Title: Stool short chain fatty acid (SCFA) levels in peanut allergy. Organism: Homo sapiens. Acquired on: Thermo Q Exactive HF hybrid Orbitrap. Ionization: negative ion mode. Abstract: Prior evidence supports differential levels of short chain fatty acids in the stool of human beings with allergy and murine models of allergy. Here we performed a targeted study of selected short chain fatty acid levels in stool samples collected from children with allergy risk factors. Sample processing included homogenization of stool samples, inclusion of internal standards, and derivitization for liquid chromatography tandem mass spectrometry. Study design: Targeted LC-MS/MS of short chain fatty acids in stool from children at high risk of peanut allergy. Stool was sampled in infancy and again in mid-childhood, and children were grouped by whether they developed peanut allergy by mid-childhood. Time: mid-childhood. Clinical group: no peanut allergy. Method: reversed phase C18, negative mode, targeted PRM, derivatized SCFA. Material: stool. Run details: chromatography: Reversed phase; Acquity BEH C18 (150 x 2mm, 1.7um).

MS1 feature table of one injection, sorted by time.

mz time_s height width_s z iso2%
284.9552 373 6.5e3 3 - -
179.0344 373 6.1e3 22 - -
180.9308 373 4.9e3 2 - -
391.9624 373 7.4e3 3 - -
393.0437 373 9.7e3 2 - -
293.0452 373 6.6e3 3 - -
283.9296 373 4.8e3 3 - -
381.9335 373 4.8e3 2 - -
354.9674 373 1.9e4 3 - -
356.9653 373 1.2e4 3 - -
286.9126 373 7.8e3 59 - -
301.9186 374 2.1e4 65 - -
277.9145 374 1.4e4 58 - -
332.9227 374 1.3e4 23 - -
258.0658 374 1.2e4 3 - -
357.9545 374 1.0e4 3 - -
371.0614 374 9.9e3 2 - -
156.9150 374 5.6e3 9 - -
387.0266 374 5.3e3 2 - -
453.9271 374 4.9e3 2 - -
325.0559 374 2.9e4 3 1 -
348.1318 374 9.6e3 3 - -
199.0584 374 5.1e3 27 - -
189.8885 374 5.0e3 5 - -
215.0096 374 2.4e4 2 - -
465.0728 374 5.6e3 3 - -
166.0136 375 6.5e3 2 - -
303.9323 375 6.2e3 3 - -
199.8991 375 9.7e3 2 - -
162.8384 375 4.9e3 8 - -
182.9212 375 1.2e4 11 - -
224.9133 375 5.3e3 24 - -
153.9811 375 5.2e3 4 - -
174.9966 375 2.6e4 16 - -
291.1103 375 1.2e4 3 - -
280.9385 375 6.7e3 22 - -
392.8469 375 5.8e3 4 - -
482.8781 375 5.5e3 5 - -
326.0747 375 5.5e3 2 - -
183.9128 375 5.3e3 5 - -
366.1788 376 9.6e3 2 - -
230.8870 376 8.8e3 25 - -
377.8443 376 7.4e3 6 - -
366.8881 376 5.6e3 3 - -
276.9225 376 5.3e3 8 - -
254.9266 376 5.9e3 17 - -
421.8427 376 5.7e3 5 - -
171.9404 376 5.5e3 14 - -
187.8731 376 5.3e3 11 - -
224.8828 376 5.1e3 3 - -
422.9455 376 4.9e3 4 - -
309.0846 376 8.4e3 2 - -
318.8753 376 5.5e3 4 - -
292.8707 376 5.2e3 10 - -
228.9028 377 9.7e3 38 - -
225.9156 377 8.1e3 35 - -
222.9835 377 7.5e3 31 - -
399.1640 377 6.8e3 2 - -
249.0304 377 5.5e3 20 - -
330.8996 377 1.8e4 69 - -
298.1048 377 6.0e3 3 - -
280.0078 377 5.8e3 24 - -
382.9120 377 5.7e3 5 - -
288.9149 377 5.4e3 26 - -
160.9147 377 5.2e3 5 - -
237.9076 377 5.1e3 20 - -
278.1150 377 2.7e4 3 - -
322.1525 377 1.7e4 3 - -
252.9968 377 1.5e4 68 - -
196.9465 377 1.1e4 40 - -
355.8557 377 6.9e3 35 - -
294.1293 377 1.3e4 3 - -
341.1108 377 9.4e3 3 - -
179.0344 377 5.1e3 11 - -
323.1002 378 2.1e4 3 - -
347.1374 378 1.6e4 3 - -
199.8992 378 9.1e3 3 - -
320.1183 378 6.1e3 3 - -
206.0569 378 5.8e3 4 - -
356.9245 378 5.4e3 13 - -
161.8933 378 5.4e3 16 - -
355.8938 378 4.9e3 6 - -
344.1104 378 1.7e4 3 - -
374.1476 378 1.7e4 4 - -
291.0740 378 8.1e3 3 - -
222.0883 378 7.8e3 58 - -
178.9935 378 6.1e3 11 - -
295.8821 378 5.6e3 15 - -
185.9156 378 5.4e3 29 - -
165.8937 378 4.9e3 2 - -
365.8895 378 1.0e4 2 - -
300.9195 378 5.2e3 7 - -
287.0790 379 8.3e3 2 - -
318.9526 379 7.7e3 52 - -
290.8738 379 6.6e3 62 - -
382.1930 379 7.1e3 3 - -
186.9335 379 5.4e3 23 - -
337.8895 379 1.6e4 66 - -
407.8727 379 8.3e3 19 - -
343.1053 379 7.6e3 2 - -
171.0194 379 6.9e3 37 - -
180.8129 379 6.3e3 16 - -
151.0392 380 6.6e3 62 - -
275.1141 380 5.4e3 8 - -
282.0735 380 1.7e4 3 - -
279.1102 380 9.8e3 3 - -
199.8992 380 9.2e3 1 - -
376.1824 380 9.1e3 2 - -
430.1714 380 5.9e3 2 - -
441.8933 380 5.4e3 13 - -
239.9351 381 5.1e3 8 - -
267.8871 381 5.0e3 4 - -
174.9142 381 2.5e4 6 - -
180.9292 381 1.2e4 6 - -
235.8615 381 1.2e4 6 - -
242.8757 381 6.8e3 8 - -
207.8773 381 5.8e3 6 - -
168.9232 381 6.1e3 31 - -
366.8880 381 6.0e3 17 - -
395.9618 381 5.6e3 4 - -
153.9811 381 5.2e3 7 - -
199.8990 381 8.7e3 2 - -
300.9195 381 5.7e3 9 - -
443.8317 381 5.4e3 13 - -
193.9318 381 5.0e3 7 - -
444.8918 381 4.8e3 2 - -
287.0235 382 3.1e4 3 - -
421.8428 382 4.9e3 4 - -
421.0467 382 2.1e4 3 - -
266.0787 382 1.1e4 3 - -
237.9245 382 7.7e3 63 - -
468.8975 382 4.9e3 2 - -
168.0020 382 5.2e3 13 - -
408.1896 383 5.0e3 1 - -
199.8991 383 9.0e3 1 - -
489.8301 383 5.9e3 20 - -
294.0737 383 5.3e3 3 - -
166.0138 383 6.1e3 10 - -
333.8955 384 5.9e3 6 - -
271.9247 384 4.9e3 13 - -
199.8990 384 1.1e4 2 - -
228.9941 384 5.0e3 16 - -
276.9221 384 5.8e3 2 - -
475.8604 384 5.7e3 23 - -
236.9122 384 5.6e3 2 - -
249.0306 384 5.5e3 17 - -
363.8763 384 5.2e3 11 - -
323.1001 384 4.9e3 2 - -
267.8483 384 5.6e3 46 - -
323.9386 385 5.5e3 23 - -
215.0096 385 2.5e4 2 - -
365.8893 385 9.5e3 2 - -
268.0944 385 6.6e3 3 - -
231.9555 385 6.4e3 49 - -
165.8937 385 5.4e3 5 - -
182.9212 385 1.1e4 5 - -
156.9868 385 5.8e3 5 - -
392.8470 385 5.8e3 3 - -
284.9323 385 5.4e3 10 - -
192.9323 385 5.4e3 20 - -
363.8891 385 5.0e3 4 - -
199.8993 386 9.2e3 5 - -
267.8871 386 6.2e3 11 - -
481.8773 386 5.3e3 16 - -
162.8383 386 5.3e3 5 - -
165.9299 386 5.1e3 3 - -
160.8413 386 4.9e3 15 - -
291.8654 386 5.2e3 16 - -
259.9196 386 5.1e3 2 - -
433.8374 386 5.1e3 9 - -
354.8962 386 4.9e3 3 - -
413.2089 386 1.2e4 2 - -
362.1477 386 6.6e3 2 - -
237.9561 386 5.8e3 13 - -
432.0490 386 7.1e3 3 - -
174.0015 387 1.0e4 65 - -
254.9417 387 6.8e3 49 - -
224.8829 387 6.4e3 9 - -
287.9130 387 6.3e3 23 - -
390.8925 387 4.9e3 8 - -
292.0580 387 1.0e4 3 - -
183.9126 388 4.9e3 6 - -
294.9151 388 4.8e3 3 - -
160.9147 388 5.7e3 4 - -
300.9858 388 5.7e3 3 - -
422.9455 388 5.1e3 10 - -
172.9407 388 2.8e4 7 - -
327.0587 388 1.1e4 4 - -
216.9665 388 6.9e3 34 - -
242.8766 388 6.4e3 7 - -
362.9517 388 6.0e3 2 - -
261.8927 388 5.5e3 6 - -
315.8642 388 5.0e3 8 - -
318.8753 388 4.9e3 6 - -
166.0137 389 6.0e3 5 - -
421.1671 389 5.6e3 3 - -
332.0506 389 4.9e3 2 - -
360.9539 389 9.8e3 3 - -
204.9366 389 5.7e3 2 - -
482.8780 389 4.9e3 10 - -
181.0155 390 1.2e4 3 - -
365.8894 390 8.6e3 3 - -
371.0979 390 8.1e3 3 - -
300.9323 390 5.2e3 18 - -
184.8892 390 6.5e3 25 - -
276.9801 390 5.5e3 22 - -
174.9970 390 2.4e4 5 - -
340.0903 390 6.4e3 2 - -
168.9196 390 6.3e3 35 - -
323.1001 390 6.2e3 4 - -
377.8443 390 5.4e3 14 - -
199.0972 390 4.9e3 18 - -
489.8717 391 5.4e3 27 - -
277.0946 391 5.3e3 3 - -
355.8938 391 6.0e3 19 - -
183.9126 391 5.5e3 8 - -
198.9223 391 5.3e3 10 - -
423.8437 391 5.3e3 2 - -
468.8974 391 5.2e3 5 - -
252.0991 391 2.7e4 4 - -
207.8780 391 5.7e3 10 - -
199.8991 391 9.4e3 2 - -
356.9246 391 4.9e3 7 - -
174.9144 392 2.4e4 9 - -
235.8619 392 1.2e4 9 - -
259.9196 392 6.6e3 14 - -
317.8926 392 6.3e3 28 - -
208.0725 392 5.0e3 15 - -
180.9294 392 1.2e4 9 - -
298.1048 392 1.2e4 2 - -
266.0786 392 9.2e3 4 - -
162.8384 392 5.2e3 14 - -
298.8877 392 5.0e3 11 - -
344.1103 392 5.9e3 2 - -
291.1103 392 5.7e3 2 - -
156.9150 392 5.0e3 13 - -
158.8923 393 5.1e3 20 - -
364.1999 393 8.6e3 3 - -
382.9120 393 5.2e3 17 - -
365.8893 393 9.4e3 2 - -
278.0786 393 5.6e3 2 - -
174.9967 393 2.4e4 8 - -
199.8992 393 8.8e3 1 - -
179.0344 393 6.7e3 17 - -
296.0891 393 5.8e3 2 - -
178.9935 393 4.9e3 12 - -
336.0414 394 9.0e3 3 - -
255.9221 394 8.5e3 55 - -
180.8129 394 5.3e3 2 - -
216.9370 394 5.0e3 24 - -
161.8933 394 5.0e3 3 - -
294.0737 394 4.9e3 2 - -
254.0784 394 1.1e4 6 - -
237.9077 394 5.3e3 7 - -
189.0528 394 5.1e3 21 - -
182.9212 394 1.1e4 21 - -
444.8918 394 4.8e3 11 - -
173.1178 394 5.5e3 5 - -
332.9326 394 4.9e3 18 - -
310.0508 395 6.5e3 2 - -
241.0720 395 9.3e3 3 - -
215.0097 395 2.8e4 1 - -
473.1546 395 9.2e3 2 - -
390.8925 395 5.1e3 8 - -
318.8753 396 5.5e3 17 - -
337.1160 396 1.8e4 3 - -
199.8993 396 8.7e3 3 - -
238.0833 396 8.3e3 3 - -
453.9271 396 5.5e3 8 - -
237.8976 396 5.0e3 12 - -
191.1073 396 4.9e3 4 - -
469.9136 397 6.4e3 28 - -
303.9324 397 5.6e3 2 - -
192.9323 397 5.3e3 10 - -
153.9811 397 4.9e3 2 - -
411.8554 397 6.3e3 19 - -
160.9147 397 5.6e3 6 - -
199.0584 397 5.1e3 5 - -
174.9153 397 2.0e4 5 - -
443.2196 397 1.7e4 2 - -
237.9561 397 5.7e3 12 - -
384.0820 397 1.8e4 3 - -
430.0875 397 1.7e4 3 - -
396.0512 397 1.4e4 4 - -
341.9061 397 6.5e3 8 - -
280.0078 397 6.0e3 16 - -
220.9128 397 5.7e3 26 - -
228.9941 397 5.0e3 10 - -
352.0712 398 2.2e4 3 - -
280.0943 398 1.1e4 3 - -
273.9188 398 1.0e4 35 - -
489.2253 398 5.1e3 2 - -
354.0683 398 6.2e3 3 - -
299.9349 398 5.3e3 2 - -
377.8443 398 5.1e3 3 - -
299.1153 398 1.1e4 3 - -
199.8992 398 8.5e3 2 - -
185.9156 398 7.0e3 18 - -
278.9714 398 6.4e3 49 - -
284.9323 398 5.9e3 8 - -
345.8647 398 5.1e3 6 - -
275.1142 398 5.0e3 2 - -
309.9638 399 1.8e4 3 - -
242.8754 399 7.3e3 5 - -
377.9514 399 5.3e3 2 - -
441.8933 399 4.9e3 8 - -
302.0787 399 1.4e4 4 - -
211.0461 399 1.1e4 3 - -
323.9096 399 7.6e3 63 - -
415.8672 399 6.3e3 14 - -
255.0109 399 5.9e3 2 - -
174.9140 399 2.6e4 3 - -
180.9295 399 1.2e4 6 - -
235.8611 399 1.2e4 3 - -
207.8778 399 6.8e3 17 - -
482.8780 399 6.2e3 11 - -
248.8911 399 6.1e3 11 - -
224.9133 399 5.8e3 11 - -
160.8413 399 5.0e3 14 - -
163.0393 399 5.0e3 5 - -
252.0991 400 7.3e3 2 - -
333.8956 400 6.8e3 22 - -
308.9074 400 6.2e3 22 - -
468.8976 400 5.2e3 5 - -
423.8434 400 5.0e3 3 - -
402.1173 400 1.8e4 3 - -
199.8991 400 9.7e3 3 - -
376.9044 400 8.4e3 46 - -
339.9120 400 8.3e3 19 - -
207.9758 400 5.5e3 33 - -
433.8372 400 5.1e3 4 - -
180.8124 401 8.1e3 4 - -
377.8580 401 5.4e3 5 - -
298.8877 401 5.2e3 2 - -
423.1979 401 5.4e3 1 - -
448.2196 401 2.9e4 3 - -
297.0480 401 2.6e4 3 - -
235.0495 401 1.7e4 3 - -
421.2007 401 1.4e4 3 - -
421.8426 401 5.0e3 2 - -
298.1048 401 2.4e4 3 - -
270.0291 401 2.3e4 3 - -
174.9977 401 2.0e4 5 - -
235.9922 401 1.0e4 6 - -
272.0262 401 8.7e3 3 - -
331.9510 401 8.1e3 4 - -
380.9234 401 6.3e3 24 - -
171.9464 401 5.0e3 13 - -
473.1547 402 1.2e4 3 - -
334.0817 402 1.0e4 3 - -
193.0502 402 7.6e3 20 - -
301.0310 402 5.8e3 47 - -
270.9488 402 6.6e3 29 - -
198.9223 402 6.1e3 3 - -
363.8896 402 5.5e3 6 - -
300.9323 402 5.4e3 7 - -
361.1008 402 5.1e3 2 - -
172.8674 402 4.9e3 5 - -
165.9300 402 4.8e3 13 - -
249.0321 402 7.9e3 5 - -
156.9868 402 5.2e3 4 - -
238.0470 403 1.5e4 3 - -
154.9458 403 5.2e3 3 - -
345.8646 403 5.0e3 5 - -
331.0901 403 2.4e4 3 - -
178.0616 403 1.0e4 3 - -
364.1570 403 8.8e3 3 - -
196.9215 403 8.4e3 15 - -
306.0681 403 7.7e3 2 - -
264.9096 403 5.7e3 9 - -
420.8603 403 5.5e3 8 - -
254.9417 403 5.4e3 10 - -
304.0711 403 2.5e4 3 - -
382.0875 403 1.0e4 2 - -
212.0199 403 2.8e4 57 - -
427.1525 403 1.0e4 2 - -
161.8933 403 5.8e3 2 - -
390.8925 403 5.6e3 3 - -
323.9387 403 5.2e3 1 - -
199.8992 404 9.2e3 5 - -
295.8821 404 7.2e3 1 - -
160.9147 404 5.2e3 6 - -
444.8917 404 4.8e3 5 - -
219.9499 404 8.3e3 32 - -
180.8128 405 5.3e3 5 - -
366.8879 405 5.0e3 3 - -
356.9245 405 5.5e3 6 - -
264.0629 405 2.5e4 3 - -
364.1997 405 1.3e4 2 - -
292.1308 405 8.5e3 4 - -
310.0685 405 7.6e3 2 - -
325.9068 405 7.3e3 22 - -
168.9232 405 5.3e3 8 - -
355.1266 405 4.8e3 2 - -
163.8967 405 1.3e4 28 - -
164.8948 405 6.3e3 38 - -
382.9120 405 5.8e3 4 - -
174.9143 406 2.5e4 8 - -
235.8617 406 1.2e4 8 - -
180.9293 406 1.2e4 8 - -
